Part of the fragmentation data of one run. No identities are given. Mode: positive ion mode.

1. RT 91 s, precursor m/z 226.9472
peakList <- data.frame(mz = c(169.079, 158.964, 150.081, 140.141, 139.058, 135.090, 122.079, 121.076, 109.924, 108.066),
  intensity = c(0.057, 0.234, 0.043, 0.053, 0.053, 0.040, 0.172, 1.000, 0.055, 0.075))

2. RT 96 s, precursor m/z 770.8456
peakList <- data.frame(mz = c(631.176, 480.124, 479.122, 469.086, 396.065, 395.068, 349.061, 327.078, 204.060, 175.034),
  intensity = c(0.080, 0.091, 0.278, 0.082, 0.111, 0.290, 0.081, 0.144, 0.082, 1.000))

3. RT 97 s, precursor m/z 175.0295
peakList <- data.frame(mz = c(134.096, 123.091, 119.071, 117.069, 115.053, 110.083, 109.075, 105.069, 101.002, 95.060),
  intensity = c(0.614, 0.651, 0.211, 1.000, 0.952, 0.583, 0.122, 0.151, 0.093, 0.234))

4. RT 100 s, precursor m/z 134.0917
peakList <- data.frame(mz = c(134.096, 120.042, 119.072, 118.064, 117.100, 117.071, 115.054, 109.049, 105.067, 103.053),
  intensity = c(0.202, 0.130, 0.106, 0.091, 0.125, 0.250, 1.000, 0.144, 0.125, 0.111))

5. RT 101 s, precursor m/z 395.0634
peakList <- data.frame(mz = c(355.187, 309.180, 307.165, 231.141, 230.139, 212.130, 175.034, 158.979, 150.091, 116.069),
  intensity = c(0.249, 0.248, 0.186, 0.198, 0.886, 0.200, 1.000, 0.152, 0.137, 0.153))

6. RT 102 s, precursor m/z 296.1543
peakList <- data.frame(mz = c(296.158, 278.148, 252.132, 175.034, 137.065, 136.061),
  intensity = c(0.804, 0.107, 0.193, 0.044, 0.046, 1.000))

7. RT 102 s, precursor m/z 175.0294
peakList <- data.frame(mz = c(134.096, 124.096, 123.091, 119.071, 117.069, 115.053, 110.083, 109.075, 101.002, 95.059),
  intensity = c(1.000, 0.154, 0.950, 0.148, 0.872, 0.673, 0.865, 0.169, 0.257, 0.364))

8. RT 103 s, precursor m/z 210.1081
peakList <- data.frame(mz = c(193.133, 151.123, 150.091, 136.099, 133.064, 132.080, 129.069, 121.076, 115.054, 105.069),
  intensity = c(0.169, 1.000, 0.217, 0.436, 0.394, 0.254, 0.183, 0.117, 0.118, 0.208))

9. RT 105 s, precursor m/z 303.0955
peakList <- data.frame(mz = c(265.015, 169.009, 164.997, 163.001, 144.081, 136.062, 130.085, 130.066, 105.068, 102.929),
  intensity = c(0.691, 0.697, 0.599, 0.895, 0.658, 0.960, 0.803, 0.619, 1.000, 0.572))

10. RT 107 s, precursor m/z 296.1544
peakList <- data.frame(mz = c(296.158, 279.150, 278.147, 252.132, 251.135, 234.121, 220.087, 153.098, 136.061, 102.929),
  intensity = c(1.000, 0.028, 0.084, 0.259, 0.028, 0.029, 0.062, 0.027, 0.069, 0.028))

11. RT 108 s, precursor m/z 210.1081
peakList <- data.frame(mz = c(151.122, 150.091, 136.099, 133.064, 132.080, 129.069, 128.061, 120.080, 115.053, 105.069),
  intensity = c(1.000, 0.493, 0.408, 0.812, 0.637, 0.366, 0.154, 0.130, 0.208, 0.426))

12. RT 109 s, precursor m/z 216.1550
peakList <- data.frame(mz = c(198.151, 192.092, 191.086, 152.125, 151.121, 137.102, 128.070, 111.042, 110.059, 102.929),
  intensity = c(0.170, 0.161, 0.301, 0.326, 0.125, 0.190, 1.000, 0.134, 0.316, 0.142))

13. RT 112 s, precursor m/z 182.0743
peakList <- data.frame(mz = c(135.091, 133.076, 123.054, 121.076, 119.071, 117.067, 115.053, 108.043, 101.001, 97.968),
  intensity = c(0.435, 0.425, 0.461, 0.528, 0.451, 0.726, 1.000, 0.321, 0.808, 0.378))

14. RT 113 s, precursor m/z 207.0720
peakList <- data.frame(mz = c(193.133, 151.122, 150.091, 136.099, 135.091, 133.064, 132.080, 129.069, 121.075, 105.069),
  intensity = c(0.170, 1.000, 0.206, 0.413, 0.067, 0.239, 0.162, 0.096, 0.113, 0.093))

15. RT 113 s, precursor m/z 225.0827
peakList <- data.frame(mz = c(207.076, 179.081, 162.075, 161.071, 134.080, 133.075, 132.067, 131.060, 119.059, 118.052),
  intensity = c(0.305, 0.224, 0.130, 1.000, 0.116, 0.969, 0.117, 0.121, 0.285, 0.234))

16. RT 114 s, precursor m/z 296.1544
peakList <- data.frame(mz = c(296.158, 279.135, 278.147, 252.131, 220.088, 207.076, 203.085, 192.094, 161.071, 102.928),
  intensity = c(1.000, 0.100, 0.105, 0.254, 0.181, 0.128, 0.083, 0.135, 0.124, 0.074))

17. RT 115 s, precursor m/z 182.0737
peakList <- data.frame(mz = c(163.125, 135.093, 134.094, 121.074, 117.068, 115.054, 107.057, 106.064, 101.001, 97.967),
  intensity = c(0.915, 0.678, 1.000, 0.447, 0.704, 0.967, 0.474, 0.500, 0.855, 0.434))

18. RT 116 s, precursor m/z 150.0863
peakList <- data.frame(mz = c(131.049, 124.098, 123.091, 109.075, 103.053, 97.075),
  intensity = c(0.030, 0.278, 1.000, 0.033, 0.133, 0.105))

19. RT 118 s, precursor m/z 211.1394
peakList <- data.frame(mz = c(193.134, 152.126, 151.122, 137.103, 136.099, 135.091, 123.091, 122.083, 121.075, 95.059),
  intensity = c(0.164, 0.105, 1.000, 0.030, 0.374, 0.059, 0.066, 0.050, 0.083, 0.036))

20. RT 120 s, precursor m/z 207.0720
peakList <- data.frame(mz = c(193.134, 165.138, 152.126, 151.122, 136.098, 135.091, 133.076, 123.091, 121.075, 95.059),
  intensity = c(0.146, 0.046, 0.067, 1.000, 0.367, 0.063, 0.045, 0.059, 0.075, 0.040))

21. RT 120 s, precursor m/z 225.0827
peakList <- data.frame(mz = c(207.077, 179.082, 162.076, 161.071, 134.079, 133.075, 132.067, 131.060, 119.059, 118.051),
  intensity = c(0.311, 0.194, 0.108, 1.000, 0.085, 0.978, 0.095, 0.145, 0.265, 0.233))

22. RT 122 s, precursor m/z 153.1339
peakList <- data.frame(mz = c(125.101, 124.098, 123.091, 122.083, 109.074, 104.056, 103.052, 97.075),
  intensity = c(0.060, 0.387, 1.000, 0.034, 0.040, 0.033, 0.055, 0.140))

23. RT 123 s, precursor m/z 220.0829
peakList <- data.frame(mz = c(207.078, 192.092, 191.085, 161.071, 133.076, 132.068, 131.060, 119.060, 118.051, 117.056),
  intensity = c(0.372, 0.396, 0.907, 1.000, 0.858, 0.189, 0.271, 0.406, 0.245, 0.211))

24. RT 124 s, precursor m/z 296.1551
peakList <- data.frame(mz = c(296.158, 279.136, 278.148, 260.139, 252.132, 220.088, 203.086, 192.092, 175.086, 153.099),
  intensity = c(1.000, 0.103, 0.136, 0.048, 0.186, 0.124, 0.055, 0.093, 0.074, 0.049))

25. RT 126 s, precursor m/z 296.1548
peakList <- data.frame(mz = c(296.158, 279.135, 278.148, 252.131, 233.128, 221.096, 220.088, 192.092, 175.087, 153.100),
  intensity = c(1.000, 0.081, 0.196, 0.259, 0.041, 0.052, 0.161, 0.052, 0.050, 0.041))

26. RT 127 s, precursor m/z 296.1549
peakList <- data.frame(mz = c(296.158, 279.135, 278.148, 252.132, 220.088, 203.086, 202.085, 192.094, 175.087, 156.081),
  intensity = c(1.000, 0.106, 0.109, 0.248, 0.173, 0.064, 0.094, 0.102, 0.086, 0.085))

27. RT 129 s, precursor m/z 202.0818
peakList <- data.frame(mz = c(157.086, 156.080, 146.059, 143.072, 130.065, 129.069, 128.062, 118.064, 117.057, 115.054),
  intensity = c(0.169, 0.928, 0.179, 0.299, 0.447, 0.681, 0.314, 0.734, 1.000, 0.164))

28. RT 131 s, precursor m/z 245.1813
peakList <- data.frame(mz = c(195.112, 174.093, 171.091, 149.106, 130.064, 121.079, 120.080, 114.092, 100.110, 98.059),
  intensity = c(0.441, 0.413, 0.402, 0.398, 0.402, 0.398, 1.000, 0.453, 0.484, 0.508))

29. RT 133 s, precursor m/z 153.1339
peakList <- data.frame(mz = c(153.138, 130.065, 129.068, 128.061, 124.097, 123.091, 117.056, 109.074, 97.075),
  intensity = c(0.163, 0.064, 0.041, 0.065, 0.261, 1.000, 0.031, 0.036, 0.106))

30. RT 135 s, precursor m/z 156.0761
peakList <- data.frame(mz = c(156.079, 154.065, 153.138, 143.072, 130.065, 129.069, 128.061, 124.097, 123.091, 117.056),
  intensity = c(0.163, 0.153, 0.211, 0.306, 0.167, 0.230, 0.387, 0.321, 1.000, 0.260))

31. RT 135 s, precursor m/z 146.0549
peakList <- data.frame(mz = c(143.072, 131.073, 130.065, 128.061, 118.065, 117.057, 115.053, 106.064, 105.043, 103.053),
  intensity = c(0.278, 0.301, 1.000, 0.226, 0.289, 0.627, 0.448, 0.764, 0.201, 0.992))

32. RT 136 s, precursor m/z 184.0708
peakList <- data.frame(mz = c(184.075, 156.079, 155.072, 154.066, 139.054, 129.069, 128.061, 118.942, 115.053, 97.968),
  intensity = c(0.483, 0.724, 0.260, 0.257, 0.348, 0.857, 1.000, 0.252, 0.607, 0.393))

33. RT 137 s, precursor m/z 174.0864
peakList <- data.frame(mz = c(156.080, 132.080, 131.072, 130.065, 129.068, 128.059, 117.057, 115.054, 111.984, 101.002),
  intensity = c(0.187, 1.000, 0.191, 0.477, 0.235, 0.404, 0.597, 0.307, 0.210, 0.179))

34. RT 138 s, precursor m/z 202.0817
peakList <- data.frame(mz = c(157.087, 156.080, 146.059, 143.072, 130.065, 129.069, 128.061, 118.064, 117.056, 115.053),
  intensity = c(0.158, 0.688, 0.229, 0.328, 0.420, 0.630, 0.408, 0.748, 1.000, 0.200))

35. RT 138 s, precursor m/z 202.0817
peakList <- data.frame(mz = c(157.087, 156.080, 146.059, 143.072, 130.065, 129.069, 128.061, 118.064, 117.056, 115.053),
  intensity = c(0.156, 0.678, 0.235, 0.346, 0.396, 0.625, 0.373, 0.727, 1.000, 0.162))

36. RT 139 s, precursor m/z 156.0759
peakList <- data.frame(mz = c(154.064, 143.072, 142.064, 130.065, 129.068, 128.061, 127.053, 117.056, 115.053, 103.054),
  intensity = c(0.383, 0.839, 0.205, 0.573, 0.525, 1.000, 0.208, 0.905, 0.387, 0.181))

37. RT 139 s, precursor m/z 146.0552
peakList <- data.frame(mz = c(146.059, 144.081, 143.072, 131.072, 131.048, 130.064, 118.064, 117.057, 106.064, 103.054),
  intensity = c(0.258, 0.387, 0.120, 0.558, 0.223, 0.248, 1.000, 0.412, 0.168, 0.448))

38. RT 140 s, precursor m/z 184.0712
peakList <- data.frame(mz = c(167.069, 166.066, 156.081, 155.063, 154.066, 129.068, 128.061, 127.052, 115.053, 97.967),
  intensity = c(0.181, 0.203, 0.342, 0.186, 0.208, 0.550, 1.000, 0.208, 0.523, 0.636))

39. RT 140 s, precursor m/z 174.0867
peakList <- data.frame(mz = c(156.081, 143.071, 132.080, 132.044, 130.064, 128.060, 117.057, 115.054, 111.984, 101.002),
  intensity = c(0.193, 0.228, 0.940, 0.211, 0.400, 0.453, 1.000, 0.199, 0.408, 0.441))

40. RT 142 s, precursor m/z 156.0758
peakList <- data.frame(mz = c(154.064, 143.073, 130.065, 129.069, 128.061, 127.054, 117.056, 116.061, 115.053, 103.053),
  intensity = c(0.336, 0.918, 0.470, 0.476, 1.000, 0.203, 0.627, 0.109, 0.220, 0.088))

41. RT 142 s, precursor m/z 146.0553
peakList <- data.frame(mz = c(144.081, 131.072, 130.064, 128.061, 118.064, 117.056, 115.053, 106.064, 104.048, 103.053),
  intensity = c(0.349, 0.539, 1.000, 0.166, 0.875, 0.856, 0.620, 0.465, 0.166, 0.693))

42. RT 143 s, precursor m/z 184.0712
peakList <- data.frame(mz = c(166.066, 156.080, 154.064, 144.080, 139.054, 129.069, 128.061, 115.054, 100.932, 97.967),
  intensity = c(0.476, 0.504, 0.605, 0.383, 0.296, 0.814, 1.000, 0.744, 0.330, 0.640))

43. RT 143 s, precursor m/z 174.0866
peakList <- data.frame(mz = c(153.996, 132.080, 130.065, 129.068, 128.061, 117.057, 115.053, 111.984, 103.052, 101.002),
  intensity = c(0.138, 1.000, 0.616, 0.171, 0.588, 0.603, 0.155, 0.183, 0.129, 0.283))

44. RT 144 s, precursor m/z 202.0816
peakList <- data.frame(mz = c(156.080, 146.059, 143.072, 132.080, 130.065, 129.069, 128.061, 118.064, 117.056, 115.053),
  intensity = c(0.682, 0.217, 0.369, 0.160, 0.412, 0.647, 0.437, 0.711, 1.000, 0.181))

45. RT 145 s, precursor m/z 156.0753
peakList <- data.frame(mz = c(154.064, 143.072, 142.065, 130.064, 129.069, 128.061, 127.054, 117.056, 116.061, 115.053),
  intensity = c(0.195, 0.685, 0.182, 0.614, 0.495, 1.000, 0.234, 0.682, 0.136, 0.211))

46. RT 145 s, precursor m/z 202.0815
peakList <- data.frame(mz = c(156.080, 146.059, 143.072, 132.080, 130.065, 129.069, 128.061, 118.064, 117.056, 115.053),
  intensity = c(0.619, 0.249, 0.325, 0.158, 0.372, 0.618, 0.404, 0.707, 1.000, 0.184))

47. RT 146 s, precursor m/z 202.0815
peakList <- data.frame(mz = c(157.087, 156.080, 146.059, 143.072, 130.065, 129.069, 128.061, 118.064, 117.056, 115.053),
  intensity = c(0.174, 0.718, 0.265, 0.360, 0.392, 0.644, 0.406, 0.748, 1.000, 0.166))

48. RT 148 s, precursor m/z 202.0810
peakList <- data.frame(mz = c(157.086, 156.080, 146.059, 143.072, 130.065, 129.069, 128.061, 118.064, 117.056, 115.053),
  intensity = c(0.146, 0.702, 0.252, 0.337, 0.406, 0.609, 0.384, 0.753, 1.000, 0.170))

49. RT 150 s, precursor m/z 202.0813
peakList <- data.frame(mz = c(156.080, 146.060, 143.072, 132.080, 130.065, 129.069, 128.061, 118.064, 117.056, 115.053),
  intensity = c(0.667, 0.235, 0.333, 0.148, 0.398, 0.614, 0.379, 0.681, 1.000, 0.165))

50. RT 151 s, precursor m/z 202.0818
peakList <- data.frame(mz = c(157.087, 156.080, 146.059, 143.072, 130.065, 129.069, 128.061, 118.064, 117.056, 115.053),
  intensity = c(0.181, 0.688, 0.258, 0.350, 0.388, 0.623, 0.376, 0.738, 1.000, 0.174))

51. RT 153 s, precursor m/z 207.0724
peakList <- data.frame(mz = c(161.071, 157.085, 151.122, 133.076, 131.068, 130.070, 129.065, 119.066, 118.061, 117.056),
  intensity = c(0.636, 0.765, 0.519, 1.000, 0.532, 0.465, 0.494, 0.858, 0.990, 0.465))

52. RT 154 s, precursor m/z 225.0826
peakList <- data.frame(mz = c(207.077, 179.081, 162.076, 161.071, 134.080, 133.075, 132.068, 131.059, 119.059, 118.052),
  intensity = c(0.293, 0.210, 0.100, 1.000, 0.098, 0.916, 0.118, 0.126, 0.253, 0.221))

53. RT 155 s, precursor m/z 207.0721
peakList <- data.frame(mz = c(161.072, 157.084, 138.126, 133.075, 131.067, 130.072, 129.066, 119.064, 118.060, 117.056),
  intensity = c(0.546, 0.535, 0.178, 1.000, 0.334, 0.503, 0.328, 0.479, 0.939, 0.514))

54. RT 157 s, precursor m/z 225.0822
peakList <- data.frame(mz = c(207.076, 179.082, 162.075, 161.071, 134.080, 133.075, 132.068, 131.060, 119.059, 118.052),
  intensity = c(0.315, 0.211, 0.119, 1.000, 0.078, 0.913, 0.092, 0.114, 0.235, 0.229))

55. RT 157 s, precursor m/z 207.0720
peakList <- data.frame(mz = c(161.071, 157.083, 144.076, 133.076, 131.066, 130.072, 129.064, 119.063, 118.059, 117.056),
  intensity = c(0.890, 0.463, 0.285, 1.000, 0.290, 0.408, 0.432, 0.272, 0.710, 0.461))

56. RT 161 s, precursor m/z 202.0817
peakList <- data.frame(mz = c(157.087, 156.080, 146.060, 143.072, 130.065, 129.069, 128.061, 118.064, 117.056, 115.053),
  intensity = c(0.155, 0.694, 0.250, 0.366, 0.417, 0.650, 0.387, 0.777, 1.000, 0.170))

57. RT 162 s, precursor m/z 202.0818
peakList <- data.frame(mz = c(157.087, 156.080, 146.059, 143.072, 130.065, 129.069, 128.061, 118.064, 117.056, 115.053),
  intensity = c(0.167, 0.716, 0.274, 0.347, 0.421, 0.654, 0.409, 0.701, 1.000, 0.166))

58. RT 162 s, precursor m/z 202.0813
peakList <- data.frame(mz = c(157.087, 156.080, 146.059, 143.072, 130.065, 129.069, 128.061, 118.064, 117.056, 115.053),
  intensity = c(0.158, 0.722, 0.235, 0.357, 0.400, 0.621, 0.373, 0.693, 1.000, 0.155))

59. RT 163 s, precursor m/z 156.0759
peakList <- data.frame(mz = c(154.065, 143.073, 142.065, 130.065, 129.069, 128.061, 127.053, 117.056, 116.059, 115.053),
  intensity = c(0.327, 0.903, 0.138, 0.467, 0.609, 1.000, 0.233, 0.609, 0.117, 0.371))

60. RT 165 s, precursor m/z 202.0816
peakList <- data.frame(mz = c(157.086, 156.080, 146.059, 143.072, 130.065, 129.069, 128.061, 118.064, 117.056, 115.053),
  intensity = c(0.139, 0.659, 0.209, 0.309, 0.396, 0.603, 0.384, 0.684, 1.000, 0.168))

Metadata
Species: Photorhabdus or Xenorhabdus
Mass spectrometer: impact
Preparation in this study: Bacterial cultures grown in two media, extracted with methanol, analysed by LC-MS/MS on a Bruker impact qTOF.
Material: bacterial culture extract
Extract: methanol
Method: Bruker impact qTOF LC-MS/MS
Title: PhotoXeno Thai screen
Tags: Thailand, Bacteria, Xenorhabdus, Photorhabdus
